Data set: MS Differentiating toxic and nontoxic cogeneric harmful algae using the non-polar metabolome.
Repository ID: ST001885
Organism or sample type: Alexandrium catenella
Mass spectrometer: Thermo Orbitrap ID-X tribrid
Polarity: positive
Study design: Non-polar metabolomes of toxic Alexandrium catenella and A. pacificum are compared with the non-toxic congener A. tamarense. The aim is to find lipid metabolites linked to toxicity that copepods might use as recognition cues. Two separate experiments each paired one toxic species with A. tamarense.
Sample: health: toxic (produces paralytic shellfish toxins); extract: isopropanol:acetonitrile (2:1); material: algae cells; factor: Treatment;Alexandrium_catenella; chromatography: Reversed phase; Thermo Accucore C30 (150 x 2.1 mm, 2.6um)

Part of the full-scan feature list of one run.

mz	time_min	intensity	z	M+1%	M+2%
736.573	3.04	2.0e6	1	50	12
508.557	3.04	1.3e6	-	-	-
1550.990	3.04	8.5e5	1	113	50
746.578	3.04	7.8e5	1	41	-
662.499	3.04	6.9e5	1	42	-
878.636	3.04	6.2e5	1	86	-
829.584	3.04	5.3e5	1	68	-
324.326	3.04	4.2e5	-	-	-
666.552	3.05	2.5e6	1	37	-
961.511	3.05	6.5e5	-	-	-
828.599	3.05	6.0e5	-	-	-
746.536	3.05	4.5e5	1	60	-
984.587	3.05	4.3e5	-	-	-
830.509	3.06	2.1e6	1	52	-
882.667	3.06	1.4e6	1	50	-
726.588	3.06	1.4e6	1	54	-
880.652	3.06	6.6e5	1	80	-
776.567	3.06	6.2e5	-	-	-
856.630	3.06	5.6e5	-	-	-
656.510	3.07	2.3e6	1	50	14
684.541	3.07	1.9e6	1	49	-
740.604	3.07	1.1e6	1	50	-
761.448	3.07	8.0e5	1	52	-
758.557	3.08	2.3e6	1	56	-
978.615	3.08	9.3e5	1	62	-
661.465	3.08	7.3e5	-	-	-
662.469	3.08	5.3e5	-	-	-
938.672	3.08	2.4e6	1	63	-
1066.652	3.08	2.2e6	1	65	21
614.499	3.08	1.5e6	1	43	-
338.342	3.08	1.3e6	-	-	-
312.326	3.08	1.2e6	1	27	-
868.570	3.08	1.0e6	1	44	-
824.565	3.08	9.3e5	1	47	-
675.676	3.08	6.0e5	-	-	-
413.266	3.08	4.1e5	-	-	-
710.557	3.08	3.9e5	-	-	-
788.531	3.09	1.2e6	1	67	-
462.415	3.09	9.5e5	-	-	-
822.609	3.09	3.8e5	-	-	-
796.572	3.10	7.4e5	1	70	-
768.540	3.10	6.3e5	-	-	-
708.562	3.11	2.2e6	1	57	-
742.583	3.11	6.3e5	1	39	-
785.575	3.12	6.0e5	-	-	-
898.640	3.12	5.7e5	-	-	-
780.353	3.12	5.3e5	-	-	-
940.678	3.12	5.3e5	-	-	-
887.489	3.12	5.0e5	1	81	-
784.572	3.12	4.5e5	-	-	-
1611.059	3.13	3.6e6	1	99	60
1439.022	3.13	3.0e6	1	88	50
1616.014	3.13	2.6e6	1	106	51
760.573	3.13	2.6e6	1	40	-
670.468	3.13	1.8e6	1	49	-
600.484	3.13	1.2e6	1	60	-
173.449	3.13	1.1e6	-	-	-
840.543	3.13	9.5e5	1	38	-
835.476	3.13	7.0e5	-	-	-
333.242	3.13	6.7e5	-	-	-
792.898	3.13	5.3e5	-	-	-
635.467	3.14	1.3e6	1	44	-
740.546	3.14	6.8e5	-	-	-
742.562	3.14	5.9e5	-	-	-
884.625	3.14	5.9e5	-	-	-
698.499	3.15	7.7e5	-	-	-
642.473	3.15	7.6e5	1	45	-
924.656	3.15	6.4e5	-	-	-
826.546	3.15	6.1e5	-	-	-
587.409	3.16	1.1e6	1	45	-
838.546	3.17	3.6e6	1	59	-
1028.630	3.17	8.0e5	1	69	32
954.703	3.17	3.8e5	-	-	-
605.420	3.18	2.2e6	1	34	-
1231.815	3.18	1.4e6	1	93	53
870.588	3.18	1.1e6	1	54	-
843.502	3.18	1.1e6	1	36	-
383.400	3.18	9.3e5	1	26	-
331.227	3.18	8.2e5	1	34	-
787.464	3.18	7.2e5	1	51	-
616.515	3.18	4.8e5	1	64	-
928.599	3.18	4.0e5	-	-	-
1386.921	3.18	4.0e5	1	82	39
810.540	3.18	3.9e5	-	-	-
778.584	3.18	3.8e5	-	-	-
830.614	3.19	1.2e6	1	58	18
930.645	3.19	9.2e5	1	60	-
649.458	3.19	8.9e5	1	53	-
906.538	3.19	8.1e5	1	78	-
643.376	3.19	8.1e5	1	47	-
478.389	3.19	6.4e5	-	-	-
844.629	3.19	4.5e5	-	-	-
752.538	3.19	3.8e5	1	51	-
888.635	3.19	3.8e6	1	53	17
812.604	3.19	2.7e6	1	47	12
664.536	3.19	2.4e6	1	51	-
436.342	3.19	8.7e5	-	-	-
670.504	3.19	7.8e5	1	52	-
743.471	3.19	5.1e5	-	-	-
416.373	3.19	4.3e5	-	-	-
795.502	3.20	3.1e6	1	47	-
1228.865	3.20	1.0e6	1	74	22
814.583	3.20	8.2e5	1	48	-
818.578	3.20	7.3e5	1	44	-
881.654	3.20	4.3e5	-	-	-
738.515	3.21	1.7e6	1	53	16
565.404	3.21	6.3e5	-	-	-
1116.668	3.21	6.1e5	-	-	-
976.664	3.21	3.8e5	-	-	-
1016.637	3.23	1.7e6	1	58	-
1766.182	3.24	1.3e6	1	122	78
173.448	3.24	1.2e6	-	-	-
762.588	3.24	8.8e5	-	-	-
865.321	3.24	8.4e5	-	-	-
879.979	3.24	7.2e5	-	-	-
842.615	3.24	5.8e5	-	-	-
880.994	3.24	5.6e5	-	-	-
962.573	3.24	4.8e5	1	79	-
838.619	3.24	4.7e5	-	-	-
866.310	3.24	4.7e5	-	-	-
904.599	3.25	4.4e6	1	56	17
728.567	3.25	2.0e6	1	56	-
218.276	3.25	3.9e5	-	-	-
788.604	3.26	3.7e6	1	37	-
377.284	3.26	5.2e5	-	-	-
882.666	3.26	4.5e5	-	-	-
627.531	3.27	5.7e5	-	-	-
600.483	3.28	4.5e6	1	47	-
193.268	3.29	5.7e5	-	-	-
1851.295	3.29	5.4e5	-	-	-
674.520	3.30	2.5e6	1	47	-
840.562	3.30	2.2e6	1	59	-
1930.420	3.30	1.8e6	2	147	-
778.714	3.30	1.3e6	-	-	-
766.504	3.30	1.2e6	-	-	-
936.692	3.30	1.1e6	1	55	-
767.492	3.30	5.0e5	-	-	-
1425.007	3.30	2.9e6	1	129	54
1566.119	3.30	2.4e6	-	-	-
173.449	3.30	2.3e6	-	-	-
616.515	3.30	2.2e6	1	33	-
465.514	3.30	8.9e5	-	-	-
779.729	3.30	7.7e5	-	-	-
620.510	3.30	6.7e5	-	-	-
805.557	3.31	9.0e5	-	-	-
1567.122	3.32	3.7e6	1	42	-
844.630	3.32	3.0e6	1	62	23
858.540	3.32	1.5e6	-	-	-
716.567	3.32	1.3e6	1	48	-
740.546	3.32	1.1e6	-	-	-
653.441	3.32	5.6e5	-	-	-
808.524	3.33	3.9e6	1	60	22
791.542	3.33	7.9e5	-	-	-
642.473	3.33	4.2e5	-	-	-
800.603	3.34	3.3e6	1	61	-
1400.982	3.34	7.8e5	1	97	-
740.531	3.34	7.5e5	-	-	-
651.494	3.34	5.3e5	-	-	-
602.499	3.35	3.1e6	1	43	-
638.463	3.35	1.1e6	2	72	-
698.499	3.35	1.1e6	-	-	-
862.541	3.35	9.3e5	1	39	-
816.598	3.35	9.1e5	-	-	-
816.562	3.35	6.6e5	-	-	-
640.515	3.35	5.4e5	-	-	-
900.552	3.35	3.8e5	-	-	-
928.599	3.36	1.5e6	1	46	-
629.417	3.36	5.3e5	-	-	-
812.603	3.36	5.2e5	-	-	-
834.540	3.36	5.1e5	1	76	-
903.667	3.37	3.5e6	1	59	16
536.588	3.37	1.1e6	-	-	-
405.213	3.37	8.7e5	1	32	-
824.646	3.37	8.5e5	-	-	-
712.573	3.37	4.0e5	-	-	-
933.555	3.37	3.8e5	-	-	-
886.619	3.37	3.8e5	1	30	-
798.588	3.38	4.0e6	1	47	-
865.578	3.38	1.2e6	-	-	-
874.619	3.39	4.0e6	1	67	18
954.615	3.39	1.5e6	1	53	17
811.497	3.39	1.1e6	1	59	-
604.551	3.39	6.8e5	1	42	-
442.473	3.40	3.2e6	-	-	-
562.504	3.40	1.9e6	1	38	-
778.538	3.40	4.0e5	1	62	-
1212.213	3.41	4.1e6	1	76	30
539.428	3.41	1.4e6	1	29	-
455.468	3.41	7.6e5	-	-	-
894.944	3.41	5.5e5	1	84	-
1190.231	3.41	4.9e5	1	87	-
470.504	3.42	2.5e6	1	39	8
880.928	3.42	2.1e6	1	56	16
512.551	3.42	8.0e5	1	38	-
746.534	3.42	7.7e5	1	39	25
754.583	3.42	5.3e5	1	57	-
441.453	3.42	2.6e6	1	30	4
748.572	3.42	1.5e6	1	47	14
859.539	3.42	9.3e5	1	56	13
443.476	3.43	1.1e6	1	23	-
809.674	3.43	4.4e5	1	43	-
576.483	3.44	6.5e5	1	50	-
1256.736	3.45	4.1e5	1	71	-
641.547	3.45	4.0e5	1	52	-
871.533	3.46	1.3e6	1	54	17
780.620	3.46	1.3e6	1	40	14
787.693	3.46	1.2e6	1	57	-
670.504	3.46	7.3e5	1	41	-
478.389	3.46	5.1e5	-	-	-
857.625	3.46	4.6e5	1	74	-
956.638	3.47	1.3e6	1	74	29
436.342	3.47	6.6e5	-	-	-
800.567	3.47	6.3e5	2	112	-
811.461	3.47	5.9e5	-	-	-
642.473	3.47	5.7e5	1	60	-
866.578	3.48	3.9e6	1	51	18
764.604	3.48	2.6e6	1	47	12
824.604	3.48	2.5e6	1	50	18
626.478	3.48	1.9e6	1	44	-
780.599	3.48	1.4e6	1	43	16
760.573	3.48	7.4e5	1	52	-
894.609	3.48	5.8e5	1	75	-
655.433	3.48	4.4e5	1	39	-
686.557	3.48	3.9e5	1	42	-
626.536	3.48	3.9e5	-	-	-
724.572	3.49	2.8e6	1	44	11
912.656	3.49	4.7e5	1	57	-
492.405	3.49	4.3e5	1	43	-
678.509	3.50	2.8e6	1	48	14
1585.068	3.50	2.2e6	1	108	53
1585.569	3.50	1.2e6	2	202	-
812.553	3.50	1.1e6	1	59	-
624.462	3.50	6.4e5	1	34	-
774.579	3.51	4.4e6	1	17	-
787.523	3.51	2.0e6	1	15	-
1551.014	3.51	1.4e6	1	98	59
1685.099	3.51	1.2e6	1	154	62
1568.041	3.51	1.1e6	1	79	48
938.672	3.51	1.0e6	1	59	-
1668.072	3.51	7.0e5	1	94	55
854.602	3.51	5.3e5	1	33	-
1651.045	3.51	5.0e5	1	86	50
633.452	3.51	4.8e5	1	45	-
868.618	3.51	4.6e5	1	56	-
598.504	3.51	4.4e5	1	40	-
912.587	3.51	4.2e5	1	43	-
690.531	3.52	1.2e6	1	38	13
371.316	3.52	7.8e5	-	-	-
522.415	3.52	4.4e5	1	43	-
392.288	3.52	4.2e5	-	-	-
1635.083	3.52	4.2e5	2	165	-
837.583	3.52	4.1e5	-	-	-
1588.075	3.52	4.1e5	-	-	-
789.479	3.53	2.5e6	1	41	9
698.557	3.53	1.6e6	1	41	12
952.687	3.53	1.5e6	1	75	22
794.578	3.53	1.1e6	1	38	-
447.347	3.53	7.0e5	1	40	-
716.546	3.53	6.1e5	1	59	-
1210.813	3.53	5.8e5	1	98	-
889.511	3.53	5.5e5	1	50	-
710.557	3.53	1.9e6	1	40	13
812.544	3.53	8.0e5	-	-	-
859.649	3.53	6.3e5	-	-	-
792.562	3.53	6.1e5	-	-	-
894.667	3.53	6.0e5	1	70	-
879.594	3.53	4.1e5	1	75	-
828.656	3.54	1.1e6	1	45	-
874.619	3.54	9.4e5	1	71	-
930.615	3.54	8.4e5	1	68	-
771.502	3.55	3.8e5	-	-	-
810.541	3.56	3.7e6	1	46	-
423.431	3.56	8.6e5	-	-	-
807.574	3.57	4.2e6	1	53	15
1099.639	3.57	1.5e6	1	74	26
736.594	3.57	1.2e6	1	38	-
842.577	3.57	4.9e5	-	-	-
639.494	3.58	2.8e6	1	35	-
656.521	3.58	1.9e6	1	51	-
793.558	3.58	1.9e6	1	47	-
770.593	3.58	6.6e5	-	-	-
808.049	3.58	6.4e5	-	-	-
956.631	3.59	1.1e6	1	52	-
821.270	3.59	6.0e5	-	-	-
173.448	3.60	1.3e6	-	-	-
518.478	3.60	9.8e5	-	-	-
812.604	3.60	7.7e5	1	49	-
762.529	3.60	7.2e5	-	-	-
867.594	3.61	1.2e6	-	-	-
560.525	3.61	7.8e5	-	-	-
883.533	3.61	7.8e5	-	-	-
173.449	3.61	5.6e5	-	-	-
626.478	3.62	2.0e6	1	58	10
623.504	3.62	5.7e5	-	-	-
1168.775	3.62	5.3e5	1	91	-
905.515	3.63	1.0e6	-	-	-
742.547	3.64	4.1e6	1	46	17
531.408	3.64	2.8e6	1	40	-
747.502	3.64	2.1e6	1	51	-
908.562	3.64	4.3e5	-	-	-
770.578	3.64	4.3e5	-	-	-
873.607	3.64	4.0e5	-	-	-
1635.093	3.64	4.0e5	1	112	-
1495.085	3.64	1.4e6	1	103	50
748.549	3.64	9.5e5	1	43	29
1256.897	3.65	2.0e6	1	81	41
576.466	3.65	1.5e6	1	48	-
618.513	3.65	1.2e6	1	36	10
553.390	3.65	9.6e5	1	35	-
632.528	3.65	8.6e5	1	33	-
1036.618	3.65	6.6e5	1	61	19
698.499	3.66	1.6e6	1	46	12
966.682	3.66	1.1e6	1	88	25
782.593	3.66	3.8e5	1	61	-
657.449	3.67	2.2e6	1	47	13
680.525	3.67	1.4e6	1	52	12
726.531	3.67	9.8e5	1	44	-
768.577	3.67	8.8e5	1	48	-
740.604	3.68	9.9e5	1	34	8
886.571	3.68	5.1e5	-	-	-
892.593	3.68	4.6e5	1	61	20
411.431	3.69	8.9e5	1	36	-
1232.736	3.69	5.6e5	1	67	32
726.588	3.69	5.0e5	1	52	-
498.536	3.69	4.4e5	1	33	-
1315.909	3.69	4.1e5	1	64	39
1066.813	3.70	1.2e6	1	76	27
692.567	3.70	1.1e6	1	38	-
956.630	3.70	1.0e6	-	-	-
659.467	3.70	4.2e5	1	53	21
640.588	3.71	6.3e5	1	48	11
703.505	3.72	1.3e6	1	40	-
478.389	3.72	1.1e6	1	32	-
1339.909	3.72	9.1e5	1	89	55
697.423	3.72	7.5e5	1	54	13
492.405	3.72	5.8e5	1	34	-
821.589	3.73	1.2e6	-	-	-
436.342	3.73	1.1e6	1	35	-
810.540	3.73	8.9e5	1	52	25
405.213	3.73	7.9e5	-	-	-
1144.699	3.74	1.7e6	1	71	27
807.573	3.74	6.6e5	1	53	12
413.266	3.74	5.6e5	1	32	-
416.373	3.74	4.8e5	-	-	-
771.502	3.75	5.8e5	-	-	-
392.288	3.75	3.9e5	-	-	-
766.547	3.76	9.4e5	1	57	-
924.692	3.76	5.8e5	1	63	19
982.646	3.76	3.8e5	1	47	-
798.588	3.76	1.3e6	1	50	-
717.526	3.76	1.0e6	1	41	11
1044.668	3.76	4.2e5	1	61	19
670.537	3.77	3.7e6	1	42	9
792.563	3.77	2.7e6	1	44	13
797.518	3.77	1.8e6	1	47	14
675.492	3.77	1.2e6	-	-	-
624.462	3.77	4.6e5	-	-	-
937.586	3.78	3.7e6	1	59	16
858.645	3.78	1.3e6	1	53	19
712.572	3.78	6.4e5	1	44	-
633.449	3.78	5.4e5	1	61	-
445.368	3.78	4.0e5	1	37	-
902.614	3.78	4.0e5	1	59	-
628.494	3.79	2.4e6	1	45	-
956.638	3.79	5.5e5	1	60	-
890.573	3.80	3.9e5	-	-	-
576.462	3.81	2.8e6	1	34	-
881.610	3.81	1.3e6	1	58	-
1070.683	3.81	9.3e5	1	69	-
611.536	3.81	7.6e5	1	34	-
606.530	3.81	6.6e5	-	-	-
809.588	3.82	3.5e6	1	67	19
795.574	3.82	1.9e6	-	-	-
1625.192	3.82	7.2e5	-	-	-
173.448	3.83	1.8e6	-	-	-
200.277	3.83	4.2e5	-	-	-
1611.190	3.84	1.2e6	1	113	44
1611.692	3.84	1.0e6	2	134	-
200.276	3.84	6.1e5	-	-	-
922.677	3.84	5.3e5	-	-	-
1622.181	3.85	2.7e6	-	-	-
807.084	3.85	1.8e6	-	-	-
794.202	3.85	1.7e6	-	-	-
692.531	3.85	1.5e6	-	-	-
738.528	3.85	1.5e6	1	53	-
808.098	3.85	9.3e5	-	-	-
564.619	3.85	9.0e5	-	-	-
1851.303	3.85	5.9e5	-	-	-
799.596	3.86	9.4e5	-	-	-
1501.172	3.86	8.2e5	-	-	-
1612.694	3.86	8.0e5	-	-	-
795.191	3.86	6.8e5	-	-	-
173.449	3.87	1.7e6	-	-	-
796.577	3.87	9.6e5	-	-	-
747.517	3.87	9.3e5	-	-	-
764.544	3.87	4.0e6	1	48	-
1623.185	3.87	4.0e6	1	57	-
652.478	3.87	1.1e6	2	50	-
1222.885	3.87	6.0e5	-	-	-
1481.069	3.88	2.4e6	1	101	35
